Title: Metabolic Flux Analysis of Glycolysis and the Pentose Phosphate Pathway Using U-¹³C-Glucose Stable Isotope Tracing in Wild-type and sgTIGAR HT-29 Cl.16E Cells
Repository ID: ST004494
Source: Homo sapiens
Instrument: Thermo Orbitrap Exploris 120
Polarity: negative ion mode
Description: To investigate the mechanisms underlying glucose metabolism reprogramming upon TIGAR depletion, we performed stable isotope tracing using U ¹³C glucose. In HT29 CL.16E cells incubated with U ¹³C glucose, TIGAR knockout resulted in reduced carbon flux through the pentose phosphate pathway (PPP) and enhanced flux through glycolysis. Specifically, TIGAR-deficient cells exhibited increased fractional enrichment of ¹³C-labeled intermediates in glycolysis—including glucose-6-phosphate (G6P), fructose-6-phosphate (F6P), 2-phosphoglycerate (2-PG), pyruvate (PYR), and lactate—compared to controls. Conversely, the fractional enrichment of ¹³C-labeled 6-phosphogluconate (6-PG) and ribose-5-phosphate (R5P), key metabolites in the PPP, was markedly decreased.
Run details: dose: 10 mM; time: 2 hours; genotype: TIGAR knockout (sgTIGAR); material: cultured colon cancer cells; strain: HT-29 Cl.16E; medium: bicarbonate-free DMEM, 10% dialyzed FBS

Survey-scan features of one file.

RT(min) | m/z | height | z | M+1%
0.14 | 146.966 | 4.2e6 | - | -
0.21 | 141.017 | 2.1e6 | - | -
0.28 | 146.966 | 4.2e6 | - | -
0.33 | 141.017 | 2.3e6 | - | -
0.34 | 409.311 | 8.7e6 | 1 | 30
0.35 | 433.140 | 9.7e6 | 1 | 27
0.35 | 607.070 | 3.4e6 | 1 | 35
0.35 | 141.017 | 2.7e6 | - | -
0.35 | 489.277 | 2.1e6 | 1 | 28
0.35 | 623.065 | 2.0e6 | 1 | 36
0.35 | 473.283 | 4.5e7 | 1 | 30
0.35 | 485.283 | 1.5e7 | 1 | 32
0.35 | 343.170 | 6.7e6 | 1 | 26
0.35 | 374.245 | 2.9e7 | 1 | 22
0.35 | 388.155 | 1.9e7 | 1 | 26
0.35 | 205.160 | 4.3e6 | 1 | 15
0.36 | 404.150 | 3.8e6 | 1 | 23
0.36 | 899.346 | 2.3e6 | 1 | 51
0.36 | 465.304 | 1.2e7 | 1 | 29
0.36 | 473.218 | 6.2e6 | 1 | 30
0.36 | 468.062 | 5.8e6 | 1 | 23
0.36 | 321.211 | 2.4e6 | - | -
0.37 | 463.030 | 2.8e7 | 1 | 21
0.37 | 461.033 | 2.5e7 | 1 | 23
0.37 | 339.200 | 1.7e7 | 1 | 23
0.37 | 488.052 | 1.3e7 | 1 | 18
0.37 | 365.267 | 5.0e6 | 1 | 20
0.37 | 471.062 | 2.6e6 | 1 | 28
0.37 | 479.284 | 2.6e6 | 1 | 27
0.37 | 819.518 | 2.6e6 | 1 | 54
0.37 | 490.962 | 2.0e6 | - | -
0.37 | 485.077 | 2.1e8 | 1 | 24
0.37 | 489.071 | 2.0e7 | 1 | 26
0.37 | 293.179 | 1.5e7 | 1 | 17
0.37 | 709.328 | 1.3e7 | 1 | 49
0.37 | 223.028 | 6.1e6 | - | -
0.37 | 211.134 | 2.3e6 | - | -
0.38 | 283.264 | 8.8e7 | 1 | 21
0.38 | 281.249 | 3.7e7 | 1 | 19
0.38 | 325.184 | 2.6e7 | 1 | 19
0.38 | 303.233 | 9.6e6 | 1 | 21
0.38 | 202.079 | 8.1e6 | - | -
0.38 | 337.236 | 7.3e6 | 1 | 23
0.38 | 707.312 | 5.5e6 | 1 | 44
0.38 | 327.233 | 4.2e6 | 1 | 21
0.38 | 305.249 | 3.1e6 | 1 | 23
0.38 | 289.087 | 2.5e6 | 1 | 26
0.38 | 329.249 | 2.3e6 | 1 | 23
0.39 | 265.148 | 4.9e7 | 1 | 13
0.39 | 311.169 | 2.9e7 | 1 | 19
0.39 | 681.296 | 2.1e7 | 1 | 36
0.39 | 691.211 | 2.6e6 | 1 | 33
0.39 | 685.290 | 2.3e6 | 1 | 48
0.39 | 737.232 | 2.3e6 | 1 | 28
0.39 | 363.252 | 2.0e6 | 1 | 23
0.39 | 301.217 | 3.8e6 | 1 | 31
0.39 | 269.249 | 2.7e6 | 1 | 22
0.40 | 255.233 | 1.7e8 | 1 | 17
0.40 | 844.607 | 5.5e6 | 1 | 51
0.40 | 203.087 | 4.2e6 | - | -
0.40 | 279.233 | 3.2e6 | 1 | 22
0.40 | 819.595 | 2.6e6 | - | -
0.40 | 253.217 | 1.1e7 | 1 | 17
0.40 | 241.217 | 6.3e6 | 1 | 17
0.40 | 249.150 | 3.2e6 | 1 | 14
0.40 | 776.581 | 2.0e6 | 1 | 43
0.40 | 297.153 | 1.2e7 | 1 | 18
0.40 | 370.278 | 3.0e6 | 1 | 25
0.40 | 748.529 | 2.3e6 | 1 | 45
0.41 | 227.202 | 1.4e7 | 1 | 16
0.41 | 365.139 | 6.4e6 | 1 | 19
0.41 | 356.263 | 4.5e6 | 1 | 20
0.41 | 746.513 | 3.9e6 | 1 | 49
0.41 | 354.247 | 2.9e6 | 1 | 26
0.41 | 816.576 | 1.3e7 | 1 | 50
0.41 | 790.560 | 1.3e7 | 1 | 52
0.41 | 171.139 | 1.1e7 | 1 | 11
0.41 | 720.498 | 4.1e6 | 1 | 38
0.41 | 342.247 | 3.0e6 | 1 | 28
0.41 | 722.514 | 2.6e6 | - | -
0.42 | 213.186 | 8.4e6 | 1 | 15
0.42 | 788.545 | 6.3e6 | 1 | 49
0.42 | 762.529 | 5.4e6 | - | -
0.42 | 225.186 | 4.0e6 | 1 | 22
0.42 | 297.243 | 3.6e6 | 1 | 22
0.42 | 237.186 | 1.9e6 | 1 | 13
0.42 | 195.139 | 2.3e6 | 1 | 13
0.43 | 328.232 | 1.0e7 | 1 | 18
0.43 | 269.212 | 3.5e6 | 1 | 24
0.43 | 763.532 | 2.2e6 | - | -
0.44 | 199.170 | 2.4e7 | 1 | 13
0.44 | 211.170 | 5.0e6 | 1 | 12
0.44 | 138.020 | 2.8e6 | 1 | 5
0.45 | 185.155 | 2.6e7 | 1 | 12
0.45 | 271.228 | 2.5e6 | 1 | 22
0.45 | 141.017 | 2.0e6 | - | -
0.46 | 269.131 | 7.8e6 | 1 | 21
0.46 | 197.155 | 6.3e6 | 1 | 15
0.46 | 183.139 | 2.8e6 | - | -
0.46 | 209.155 | 2.8e6 | 1 | 15
0.47 | 171.139 | 2.6e7 | 1 | 10
0.47 | 353.049 | 2.5e6 | 1 | 22
0.48 | 608.357 | 3.4e6 | 1 | 31
0.49 | 183.139 | 8.0e6 | 1 | 13
0.49 | 118.993 | 5.4e6 | - | -
0.49 | 293.176 | 4.9e6 | 1 | 18
0.49 | 236.105 | 2.0e6 | 1 | 16
0.50 | 157.123 | 3.5e7 | 1 | 11
0.50 | 239.126 | 2.8e6 | 1 | 12
0.51 | 580.326 | 2.2e6 | 1 | 39
0.52 | 169.123 | 5.3e6 | 1 | 13
0.53 | 552.273 | 5.7e6 | 1 | 29
0.53 | 187.007 | 3.7e6 | 1 | 7
0.53 | 141.017 | 2.0e6 | - | -
0.53 | 269.139 | 2.0e6 | 1 | 16
0.54 | 143.108 | 8.3e6 | 1 | 9
0.54 | 554.289 | 2.2e6 | 1 | 31
0.54 | 528.273 | 7.6e6 | 1 | 27
0.54 | 526.258 | 6.9e6 | 1 | 29
0.54 | 506.289 | 4.9e6 | 1 | 24
0.54 | 155.108 | 2.2e6 | 1 | 10
0.54 | 786.529 | 2.1e6 | 1 | 47
0.54 | 758.498 | 2.0e6 | 1 | 47
0.55 | 209.155 | 1.1e7 | 1 | 14
0.55 | 582.378 | 6.4e6 | 1 | 32
0.55 | 253.145 | 5.6e6 | 1 | 16
0.55 | 478.258 | 3.2e6 | 1 | 25
0.55 | 554.346 | 1.6e7 | 1 | 29
0.55 | 580.362 | 1.1e7 | 1 | 29
0.55 | 552.331 | 4.4e6 | 1 | 29
0.55 | 199.134 | 2.8e6 | 1 | 15
0.55 | 480.310 | 2.6e6 | 1 | 25
0.55 | 187.134 | 2.1e6 | 1 | 10
0.56 | 242.176 | 7.4e6 | 1 | 16
0.56 | 478.294 | 5.9e6 | 1 | 26
0.56 | 500.278 | 5.8e6 | 1 | 28
0.56 | 381.192 | 5.2e6 | 1 | 20
0.56 | 498.263 | 4.4e6 | 1 | 25
0.56 | 524.278 | 4.3e6 | 1 | 29
0.56 | 436.283 | 3.1e6 | 1 | 23
0.56 | 177.092 | 2.8e6 | 1 | 15
0.56 | 185.118 | 2.5e6 | 1 | 16
0.56 | 303.064 | 2.3e6 | - | -
0.56 | 526.294 | 2.0e6 | 1 | 30
0.56 | 329.191 | 2.6e6 | 1 | 18
0.57 | 192.049 | 5.0e6 | 1 | 10
0.58 | 188.039 | 2.4e6 | 1 | 9
0.58 | 141.017 | 2.3e6 | - | -
0.66 | 146.966 | 2.3e6 | - | -
0.76 | 146.966 | 2.5e6 | - | -
0.84 | 146.966 | 2.9e6 | - | -
0.88 | 129.056 | 2.3e6 | - | -
0.94 | 146.966 | 3.2e6 | - | -
0.97 | 168.067 | 5.1e6 | - | -
0.98 | 150.056 | 3.0e6 | 1 | 10
1.00 | 146.966 | 3.4e6 | - | -
1.05 | 146.966 | 3.3e6 | - | -
1.10 | 183.066 | 1.1e7 | 1 | 0
1.10 | 353.049 | 5.9e6 | 1 | 20
1.19 | 146.966 | 3.5e6 | - | -
1.32 | 146.966 | 3.5e6 | - | -
1.35 | 126.905 | 2.5e6 | - | -
1.38 | 146.966 | 3.4e6 | - | -
1.40 | 146.966 | 3.3e6 | - | -
1.50 | 141.017 | 2.3e6 | - | -
1.52 | 141.017 | 2.4e6 | - | -
1.54 | 141.017 | 2.4e6 | - | -
1.56 | 146.966 | 3.4e6 | - | -
1.59 | 209.949 | 3.0e7 | - | -
1.59 | 146.966 | 7.7e6 | - | -
1.59 | 198.904 | 7.3e6 | - | -
1.60 | 243.899 | 2.5e7 | - | -
1.60 | 244.897 | 9.0e6 | 1 | 6
1.60 | 146.966 | 8.9e6 | - | -
1.60 | 161.914 | 1.9e6 | - | -
1.61 | 209.949 | 4.9e7 | 1 | 1
1.61 | 198.904 | 1.0e7 | - | -
1.61 | 245.895 | 9.9e6 | 1 | 5
1.61 | 210.950 | 6.5e6 | 1 | 17
1.65 | 141.017 | 2.0e6 | - | -
1.69 | 141.017 | 2.4e6 | - | -
1.73 | 146.966 | 3.3e6 | - | -
1.75 | 146.966 | 3.3e6 | - | -
1.75 | 141.017 | 2.5e6 | - | -
1.78 | 141.017 | 2.6e6 | - | -
1.81 | 141.017 | 2.6e6 | - | -
1.85 | 151.026 | 2.4e6 | 1 | 7
1.88 | 141.017 | 2.7e6 | - | -
1.89 | 146.966 | 3.0e6 | - | -
1.95 | 141.017 | 2.8e6 | - | -
1.98 | 141.017 | 2.7e6 | - | -
2.01 | 141.017 | 2.6e6 | - | -
2.03 | 141.017 | 2.9e6 | 1 | 5
2.12 | 141.017 | 2.9e6 | - | -
2.13 | 141.017 | 3.2e6 | - | -
2.13 | 146.966 | 2.7e6 | - | -
2.18 | 164.072 | 2.6e7 | - | -
2.18 | 147.045 | 4.2e6 | 1 | 10
2.20 | 147.045 | 7.5e6 | - | -
2.21 | 164.072 | 4.8e7 | 1 | 10
